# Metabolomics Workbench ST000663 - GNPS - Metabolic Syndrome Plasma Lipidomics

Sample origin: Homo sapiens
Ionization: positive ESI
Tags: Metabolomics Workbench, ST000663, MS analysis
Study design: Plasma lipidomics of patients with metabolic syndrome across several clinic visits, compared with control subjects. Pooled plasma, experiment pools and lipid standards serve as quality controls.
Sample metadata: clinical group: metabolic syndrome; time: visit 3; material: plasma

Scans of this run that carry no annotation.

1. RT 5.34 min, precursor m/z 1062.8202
184.0727 (83)
429.3746 (22)
664.4753 (66)
701.5554 (587)
702.5591 (26)
712.5408 (23)
723.5369 (441)
724.5419 (38)
804.0784 (23)
1044.6090 (20)
1062.8134 (1000)

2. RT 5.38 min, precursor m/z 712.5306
59.0636 (22)
184.0737 (98)
338.3136 (8)
500.4832 (16)
518.4940 (13)
528.4741 (7)
529.4774 (48)
540.4714 (63)
652.4709 (13)
653.4713 (79)
664.4669 (94)
677.2020 (11)
683.0105 (8)
695.3203 (14)
695.4587 (7)
695.5380 (7)
701.5571 (200)
712.5201 (1000)

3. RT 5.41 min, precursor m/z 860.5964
262.2528 (271)
264.2697 (70)
280.2665 (63)
470.3201 (40)
500.4819 (188)
516.8209 (31)
518.4901 (988)
536.4988 (156)
536.5223 (33)
680.5417 (76)
698.5455 (51)
800.4869 (42)
800.5301 (58)
802.5312 (65)
842.5953 (934)
860.6049 (1000)

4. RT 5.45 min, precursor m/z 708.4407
88.1146 (1000)
184.0742 (397)
250.2529 (160)
455.7823 (129)
488.4818 (647)
506.4909 (614)
525.5045 (139)
528.4854 (325)
579.9367 (146)
593.5205 (357)
621.3431 (655)
638.4284 (446)
642.3982 (154)
649.4867 (206)
666.4515 (469)
678.9887 (263)
689.5565 (159)
690.5474 (371)

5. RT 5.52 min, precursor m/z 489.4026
59.0639 (137)
165.0923 (125)
207.1406 (48)
431.3564 (156)
487.8505 (37)
489.4039 (1000)

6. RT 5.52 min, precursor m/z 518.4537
88.1136 (742)
133.0875 (24)
167.0715 (60)
371.2344 (179)
389.2299 (61)
431.3307 (96)
431.3573 (188)
518.4561 (1000)

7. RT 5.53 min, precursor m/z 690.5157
184.0740 (1000)
185.0766 (177)

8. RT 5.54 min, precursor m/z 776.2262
184.0730 (88)
223.0641 (62)
267.0019 (31)
281.0515 (142)
297.0836 (72)
299.0627 (32)
341.0187 (121)
355.0706 (427)
359.0347 (38)
371.1007 (397)
389.1142 (35)
429.0886 (219)
445.1228 (214)
503.1036 (138)
519.1339 (39)
730.5400 (23)
741.1921 (126)
776.2303 (1000)

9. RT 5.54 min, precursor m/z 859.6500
184.0734 (67)
413.2656 (1000)
469.3678 (153)
859.6556 (660)

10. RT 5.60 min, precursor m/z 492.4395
102.1291 (666)
251.0470 (265)
289.1845 (32)
307.1078 (270)
363.1714 (749)
369.0099 (36)
399.0566 (47)
419.2304 (460)
429.3756 (263)
446.4269 (40)
475.1910 (31)
475.2948 (1000)
492.4363 (52)

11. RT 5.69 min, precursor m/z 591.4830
59.0612 (27)
88.1138 (350)
165.0954 (91)
504.3790 (66)
555.4016 (167)
574.4362 (766)
591.4781 (1000)

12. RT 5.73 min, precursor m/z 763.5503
184.0739 (241)
219.1749 (80)
444.2065 (43)
449.2707 (38)
574.4830 (11)
622.4856 (219)
622.5249 (68)
763.5426 (1000)

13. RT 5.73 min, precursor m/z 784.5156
184.0732 (416)
185.0777 (72)
186.0744 (47)
219.1738 (1000)
756.5547 (43)
766.5231 (32)
767.4775 (96)
780.5258 (43)
780.5458 (43)
784.5104 (155)

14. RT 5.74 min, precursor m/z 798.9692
149.0229 (336)
167.0376 (141)
184.0713 (257)
184.0853 (38)
261.1541 (46)
279.1589 (94)
391.2838 (1000)
408.3208 (100)
483.3715 (62)
575.4890 (51)
613.5297 (52)
739.4785 (77)
745.5834 (116)

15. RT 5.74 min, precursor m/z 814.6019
184.0729 (166)
631.4688 (56)
755.4662 (58)
756.5517 (1000)

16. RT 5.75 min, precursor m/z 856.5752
184.0741 (108)
185.0750 (11)
220.1723 (14)
578.5178 (14)
579.5222 (124)
794.4929 (20)
801.5476 (41)
812.4828 (48)
812.5122 (44)
812.5453 (27)
839.5471 (14)
856.5726 (1000)

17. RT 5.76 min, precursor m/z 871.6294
88.1134 (701)
184.0735 (1000)
756.5547 (416)
756.6168 (119)
783.5770 (121)

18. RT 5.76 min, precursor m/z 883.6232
100.1130 (89)
184.0674 (43)
184.0780 (23)
303.0414 (40)
447.1656 (12)
780.5774 (64)
781.5704 (176)
782.5499 (210)
782.5778 (32)
823.5024 (16)
823.5343 (115)
823.5553 (49)
883.6251 (1000)

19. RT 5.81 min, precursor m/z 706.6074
184.0735 (1000)
185.0765 (444)
186.0776 (361)
187.0818 (52)
688.5719 (42)

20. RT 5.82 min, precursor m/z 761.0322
184.0726 (126)
185.0769 (18)
186.0819 (29)
462.8040 (18)
478.3334 (51)
502.4953 (20)
520.5031 (27)
524.3112 (65)
597.4829 (50)
603.3771 (11)
627.1829 (17)
632.9110 (47)
640.2768 (11)
682.4357 (14)
682.4609 (19)
703.5659 (26)
758.5860 (14)
761.0363 (1000)

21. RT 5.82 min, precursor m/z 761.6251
184.0738 (279)
478.3234 (35)
524.3098 (34)
703.5703 (1000)
761.6201 (49)

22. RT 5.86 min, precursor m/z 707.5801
184.0730 (572)
185.0763 (195)
186.0778 (148)
187.0808 (34)
707.5785 (1000)

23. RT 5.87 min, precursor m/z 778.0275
184.0723 (761)
185.0748 (58)
704.5399 (63)
756.5511 (1000)
757.5599 (487)
758.5560 (95)

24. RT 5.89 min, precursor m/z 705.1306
125.0006 (42)
184.0740 (1000)
185.0766 (193)
686.5670 (32)

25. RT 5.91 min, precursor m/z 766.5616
146.9802 (82)
184.0733 (564)
561.4911 (223)
577.5150 (839)
583.4675 (616)
645.4826 (82)
666.4756 (62)
666.4991 (55)
667.4857 (37)
703.5806 (139)
704.5670 (66)
707.4564 (1000)
708.5414 (51)
725.5531 (307)
726.5627 (112)
749.5609 (39)
750.5582 (39)
757.5504 (46)

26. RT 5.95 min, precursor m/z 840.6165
184.0740 (138)
782.5654 (1000)
840.6090 (286)

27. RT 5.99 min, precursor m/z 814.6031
184.0735 (293)
341.3059 (34)
342.3078 (33)
627.5368 (93)
628.5350 (104)
629.5379 (686)
756.5516 (1000)

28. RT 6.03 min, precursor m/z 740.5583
184.0726 (207)
599.5016 (515)
740.5530 (1000)

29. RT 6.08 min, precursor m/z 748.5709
184.0722 (331)
341.0779 (69)
387.2769 (25)
607.5012 (123)
719.0302 (101)
748.5760 (1000)

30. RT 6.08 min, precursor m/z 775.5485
463.8018 (51)
478.3202 (84)
522.5214 (128)
550.3243 (69)
550.3484 (21)
610.9133 (44)
623.5008 (88)
684.4570 (162)
772.5848 (74)
775.5511 (1000)

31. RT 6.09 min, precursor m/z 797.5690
173.1534 (9)
184.0730 (181)
185.0754 (41)
186.0722 (23)
187.0801 (9)
478.3299 (24)
765.5529 (7)
766.5657 (15)
770.5651 (219)
771.5679 (107)
782.5467 (8)
782.5743 (8)
787.5826 (11)
795.0046 (19)
797.5777 (1000)

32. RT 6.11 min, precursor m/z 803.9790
184.0737 (677)
185.0746 (42)
220.1775 (33)
413.2613 (158)
782.5578 (939)
783.5736 (1000)

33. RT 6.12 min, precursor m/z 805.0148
124.9959 (38)
184.0729 (1000)
186.0762 (47)
413.2628 (55)
414.2724 (134)
550.3298 (240)
621.4751 (159)
717.5808 (91)
745.4691 (40)
782.5754 (299)
783.5721 (611)
784.5397 (51)
784.5730 (319)
785.5670 (32)
785.5880 (121)

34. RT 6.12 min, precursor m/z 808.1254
125.0003 (55)
184.0734 (1000)
185.0762 (215)
804.9725 (46)

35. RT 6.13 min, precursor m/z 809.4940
125.0001 (31)
184.0733 (1000)
185.0762 (303)
186.0779 (176)
794.5679 (83)
806.5649 (108)
806.9731 (33)

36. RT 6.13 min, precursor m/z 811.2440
124.9988 (72)
184.0730 (1000)
185.0754 (419)
186.0792 (297)
187.0804 (69)
796.5595 (66)
798.5849 (37)
806.5896 (50)
807.5698 (164)
807.9734 (70)
808.5651 (88)
808.5912 (65)
809.5486 (33)
809.5906 (47)

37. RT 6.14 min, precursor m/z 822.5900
184.0726 (181)
764.5568 (261)
806.5620 (13)
819.9644 (13)
820.5776 (13)
822.5985 (1000)

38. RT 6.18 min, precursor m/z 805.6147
146.9809 (61)
184.0735 (728)
185.0765 (56)
600.5054 (89)
621.4813 (192)
622.4881 (1000)
745.4789 (132)
746.4799 (991)
758.5678 (94)
759.5695 (116)
760.5740 (91)
782.5637 (350)
783.5669 (201)
784.5795 (194)
785.5631 (60)
785.5948 (71)
786.5674 (62)
787.6028 (49)

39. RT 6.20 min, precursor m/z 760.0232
86.0984 (38)
125.0006 (88)
184.0736 (1000)
185.0764 (348)
757.1312 (76)

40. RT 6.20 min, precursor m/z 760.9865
125.0005 (57)
184.0737 (1000)
185.0765 (463)
186.0780 (212)
758.1253 (89)

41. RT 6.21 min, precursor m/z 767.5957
184.0736 (453)
185.0761 (40)
758.5656 (1000)
759.5699 (587)

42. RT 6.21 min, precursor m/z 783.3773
125.0004 (45)
184.0738 (1000)
185.0763 (125)
781.0526 (33)

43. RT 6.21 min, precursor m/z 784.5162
125.0000 (35)
184.0738 (1000)
185.0766 (260)
186.0781 (83)
782.0535 (31)

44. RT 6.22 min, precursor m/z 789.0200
184.0756 (548)
185.0710 (31)
186.0745 (31)
187.0803 (62)
758.5517 (94)
758.5795 (298)
759.5564 (215)
759.5674 (377)
760.5833 (361)
782.5632 (605)
783.5688 (1000)
784.5804 (504)

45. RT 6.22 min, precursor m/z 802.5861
184.0715 (321)
185.0998 (15)
478.3177 (71)
526.3137 (25)
527.3325 (37)
599.5283 (79)
758.5665 (30)
802.5812 (1000)

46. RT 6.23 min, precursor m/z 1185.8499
184.0721 (473)
522.3630 (50)
758.5490 (61)
758.5626 (91)
758.5766 (273)
759.5677 (546)
759.5891 (121)
782.5660 (985)
782.6130 (123)
783.5867 (739)
806.5586 (1000)
807.5671 (188)
809.5986 (125)
830.5377 (127)
832.5563 (254)
832.5868 (63)
1185.8411 (530)

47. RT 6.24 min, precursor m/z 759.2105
86.0986 (43)
125.0010 (102)
184.0739 (1000)
184.9627 (31)
185.0760 (34)
496.3396 (32)
756.1310 (61)

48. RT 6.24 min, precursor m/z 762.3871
125.0009 (69)
184.0736 (1000)
185.0760 (349)
186.0767 (320)
758.5728 (115)
759.5685 (71)
760.5860 (38)

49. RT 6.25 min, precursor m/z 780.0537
184.0738 (499)
185.0767 (41)
758.5661 (857)
759.5693 (1000)
760.5710 (252)

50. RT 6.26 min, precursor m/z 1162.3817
184.0731 (121)
758.5667 (1000)
759.5676 (232)
760.5734 (64)
782.5657 (413)
783.5698 (381)
784.5728 (113)
808.5840 (420)

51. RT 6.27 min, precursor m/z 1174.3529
184.0742 (121)
758.5635 (1000)
759.5707 (56)
782.5656 (621)
783.5724 (146)
784.5838 (32)
807.5644 (30)
808.5816 (518)
832.5811 (210)
1174.3503 (65)

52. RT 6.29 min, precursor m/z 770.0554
184.0720 (661)
185.0754 (67)
502.3287 (64)
575.5078 (69)
579.5378 (52)
580.5342 (222)
597.4692 (111)
598.4775 (97)
623.5057 (54)
721.4615 (91)
722.4891 (61)
758.5701 (1000)
759.5690 (456)
760.5750 (82)
760.5980 (84)
761.5754 (88)
762.5781 (126)
770.0507 (128)

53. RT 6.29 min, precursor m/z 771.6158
184.0726 (1000)
185.0750 (185)
186.0753 (31)
723.4934 (59)
758.5674 (692)
759.5704 (375)
760.5695 (208)
765.5138 (49)
766.5403 (63)
766.5821 (165)
767.5610 (83)

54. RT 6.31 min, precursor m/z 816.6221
184.0726 (265)
758.5657 (1000)
782.5705 (69)
783.5665 (44)
806.5626 (32)
807.5610 (34)
808.5755 (91)

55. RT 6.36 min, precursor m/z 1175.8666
184.0730 (121)
758.5663 (509)
759.5693 (279)
782.5643 (119)
783.5656 (79)
784.5815 (1000)
785.5836 (529)
807.5699 (44)
808.5795 (541)
809.5833 (310)

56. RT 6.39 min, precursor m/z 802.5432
184.0724 (366)
526.3329 (64)
742.5596 (51)
784.5743 (744)
784.6360 (39)
785.5821 (1000)
786.5876 (100)
802.5538 (410)

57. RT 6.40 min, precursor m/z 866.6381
184.0759 (111)
808.5833 (1000)
866.6364 (150)

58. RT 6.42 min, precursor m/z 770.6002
184.0721 (56)
579.5325 (203)
580.5351 (268)
581.5392 (1000)
753.5456 (82)

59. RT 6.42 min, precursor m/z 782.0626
86.0991 (32)
124.9999 (42)
184.0734 (1000)
185.0746 (87)
579.5193 (44)
598.5013 (44)
722.4964 (78)
758.5659 (167)
759.5640 (254)
760.5685 (301)
761.5786 (125)
763.6017 (50)

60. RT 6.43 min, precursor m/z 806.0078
184.0729 (529)
185.0763 (38)
784.5795 (1000)
785.5827 (950)
786.5916 (59)

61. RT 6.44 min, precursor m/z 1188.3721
184.0735 (76)
772.5813 (54)
773.5881 (38)
784.5824 (1000)
785.5856 (164)
786.5864 (37)
806.5668 (51)
807.5657 (44)
808.5814 (457)

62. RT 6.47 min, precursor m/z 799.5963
184.0739 (450)
185.0775 (70)
186.0770 (35)
607.5111 (15)
631.5306 (15)
772.5775 (355)
773.5881 (162)
784.5811 (381)
785.5804 (208)
786.5875 (23)
790.5765 (27)
792.5887 (21)
796.5783 (389)
797.5810 (209)
799.5925 (1000)

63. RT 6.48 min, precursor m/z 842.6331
184.0737 (152)
784.5768 (1000)

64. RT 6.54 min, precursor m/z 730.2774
184.0693 (1000)

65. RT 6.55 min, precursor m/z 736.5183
124.9997 (30)
184.0725 (1000)
185.0753 (239)
186.0775 (106)
359.2563 (55)

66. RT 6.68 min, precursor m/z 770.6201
184.0737 (1000)
185.0764 (138)
186.0783 (47)
760.5800 (311)
761.5845 (545)
762.5875 (407)
763.5886 (108)

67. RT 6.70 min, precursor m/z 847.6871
184.0735 (145)
760.5797 (1000)

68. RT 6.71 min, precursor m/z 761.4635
124.9997 (49)
184.0731 (1000)
185.0759 (208)
759.1357 (54)

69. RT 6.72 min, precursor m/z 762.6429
125.0000 (34)
184.0731 (1000)
185.0761 (393)
186.0776 (162)
760.1329 (68)

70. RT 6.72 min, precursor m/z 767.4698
184.0717 (1000)
185.0757 (105)
342.3106 (37)
526.3231 (76)
580.5391 (38)
625.5085 (50)
626.5182 (490)
756.5406 (33)
756.5837 (256)
757.6202 (71)
758.5646 (69)
760.5850 (434)
762.5912 (124)

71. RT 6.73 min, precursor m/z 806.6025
184.0730 (464)
760.5799 (1000)
761.5823 (521)

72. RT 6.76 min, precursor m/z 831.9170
184.0729 (500)
185.0751 (52)
744.5831 (46)
810.5965 (987)
811.5974 (1000)

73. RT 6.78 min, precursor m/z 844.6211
184.0724 (317)
786.5970 (641)
834.5671 (21)
834.5971 (95)
835.5959 (298)
836.5998 (207)
837.6098 (50)
844.6184 (1000)

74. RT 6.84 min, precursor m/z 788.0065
86.0981 (43)
125.0002 (105)
184.0732 (1000)
184.9623 (54)
185.0756 (371)
525.3707 (38)
785.0714 (155)
